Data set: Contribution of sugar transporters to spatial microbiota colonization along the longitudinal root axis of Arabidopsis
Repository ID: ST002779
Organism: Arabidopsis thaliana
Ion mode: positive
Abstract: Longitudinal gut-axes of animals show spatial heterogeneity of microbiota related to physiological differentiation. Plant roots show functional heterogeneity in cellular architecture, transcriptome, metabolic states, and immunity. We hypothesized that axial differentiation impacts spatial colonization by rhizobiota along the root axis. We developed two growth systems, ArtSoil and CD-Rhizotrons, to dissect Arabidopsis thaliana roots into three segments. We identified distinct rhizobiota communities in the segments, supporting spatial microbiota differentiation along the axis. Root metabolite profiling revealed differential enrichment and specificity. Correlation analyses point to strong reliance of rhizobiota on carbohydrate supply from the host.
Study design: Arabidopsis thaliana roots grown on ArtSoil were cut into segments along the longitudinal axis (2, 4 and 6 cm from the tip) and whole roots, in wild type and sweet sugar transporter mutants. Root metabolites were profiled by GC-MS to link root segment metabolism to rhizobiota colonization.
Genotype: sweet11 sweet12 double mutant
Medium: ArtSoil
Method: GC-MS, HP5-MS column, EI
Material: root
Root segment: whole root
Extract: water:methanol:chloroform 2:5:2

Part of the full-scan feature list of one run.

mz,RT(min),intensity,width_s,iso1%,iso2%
115.0,9.90,2.7e3,2,-,-
116.0,9.90,1.8e3,2,-,-
159.1,9.90,1.6e3,2,-,-
216.0,9.90,1.3e3,2,-,-
99.1,9.91,6.8e3,2,-,-
84.1,9.91,5.1e3,2,-,-
72.1,9.91,4.9e3,2,-,-
155.1,9.91,2.0e3,2,-,-
172.0,9.91,1.8e3,2,-,-
158.0,9.91,1.3e3,2,-,-
70.1,9.91,6.5e3,2,-,-
113.1,9.91,4.5e3,2,-,-
98.1,9.91,4.5e3,2,-,-
198.2,9.91,4.4e3,2,-,-
112.1,9.91,4.3e3,1,-,-
126.0,9.91,4.3e3,2,-,-
141.1,9.91,3.4e3,2,-,-
140.1,9.91,2.1e3,2,-,-
171.0,9.91,1.9e3,3,-,-
111.1,9.91,1.4e3,2,-,-
82.0,9.91,1.3e3,2,-,-
97.1,9.91,4.8e3,2,-,-
83.0,9.91,4.7e3,2,-,-
89.0,9.91,3.8e3,2,-,-
157.0,9.91,3.3e3,2,-,-
154.0,9.91,2.6e3,2,-,-
173.1,9.91,1.8e3,2,-,-
228.1,9.92,6.0e3,1,20,-
87.1,9.92,4.5e3,2,-,-
142.1,9.94,2.9e3,2,-,-
174.0,9.95,1.4e3,1,-,-
233.0,9.96,1.6e3,2,24,-
228.0,9.96,2.5e3,2,-,-
257.1,9.97,1.6e3,2,-,-
96.0,9.97,1.9e3,2,-,-
231.1,9.98,1.5e3,2,-,-
114.0,9.98,1.3e3,2,-,-
156.1,9.99,2.8e3,2,-,-
181.1,9.99,2.6e3,2,-,-
238.0,9.99,2.2e3,1,-,-
68.0,9.99,1.5e3,2,-,-
113.9,9.99,1.3e3,2,-,-
337.1,9.99,3.7e3,1,37,-
153.0,9.99,2.3e3,2,-,-
352.1,9.99,1.6e3,1,-,-
157.0,9.99,1.4e3,2,-,-
323.0,9.99,2.2e3,2,32,-
150.0,9.99,1.4e3,3,-,-
186.0,9.99,1.3e3,2,-,-
191.0,9.99,4.9e3,2,23,27
261.1,9.99,4.5e3,1,22,17
339.0,9.99,3.3e3,2,28,28
205.0,9.99,3.0e3,2,-,-
158.0,9.99,2.9e3,2,-,-
264.9,9.99,1.9e3,2,-,-
249.0,9.99,1.8e3,2,25,-
206.0,9.99,1.5e3,1,-,-
233.0,9.99,1.5e3,2,-,-
115.9,9.99,1.4e3,2,-,-
203.0,9.99,1.4e3,2,-,-
204.0,9.99,1.3e3,2,-,-
443.1,10.00,1.0e4,2,44,-
133.0,10.00,4.6e3,2,-,-
85.0,10.00,2.0e3,7,-,-
250.9,10.00,1.6e3,2,-,-
207.9,10.00,1.4e3,2,-,-
445.1,10.00,3.1e3,2,35,18
239.1,10.00,6.5e3,2,25,14
254.1,10.00,4.8e3,2,-,-
255.0,10.00,1.6e3,2,-,-
146.1,10.01,3.5e3,2,-,-
305.0,10.01,1.7e3,2,28,23
83.0,10.01,1.6e3,4,-,-
72.1,10.04,9.6e3,2,-,-
114.1,10.04,7.1e3,2,-,-
128.1,10.04,5.7e3,2,-,-
111.1,10.04,5.1e3,1,14,-
143.1,10.04,4.8e3,2,-,-
219.1,10.04,2.3e3,2,-,-
95.0,10.04,2.2e3,2,-,-
303.1,10.04,2.2e3,1,-,-
185.1,10.04,1.6e3,2,-,-
104.0,10.04,1.4e3,1,-,-
125.0,10.04,1.3e3,2,-,-
100.0,10.04,2.5e3,2,-,-
169.0,10.04,1.4e3,2,-,-
243.0,10.05,2.2e3,1,-,-
174.0,10.05,1.3e3,2,-,-
213.0,10.06,1.6e3,2,-,-
139.0,10.06,2.2e3,2,-,-
181.0,10.06,2.1e3,2,-,-
337.0,10.06,1.8e3,1,30,-
156.0,10.06,1.5e3,2,-,-
224.0,10.06,1.5e3,1,-,-
283.1,10.06,1.4e3,2,-,-
102.0,10.07,2.4e3,2,-,-
220.1,10.07,1.1e4,2,-,-
221.1,10.07,3.0e3,2,-,-
275.1,10.07,2.2e3,2,31,-
154.1,10.07,2.2e3,2,-,-
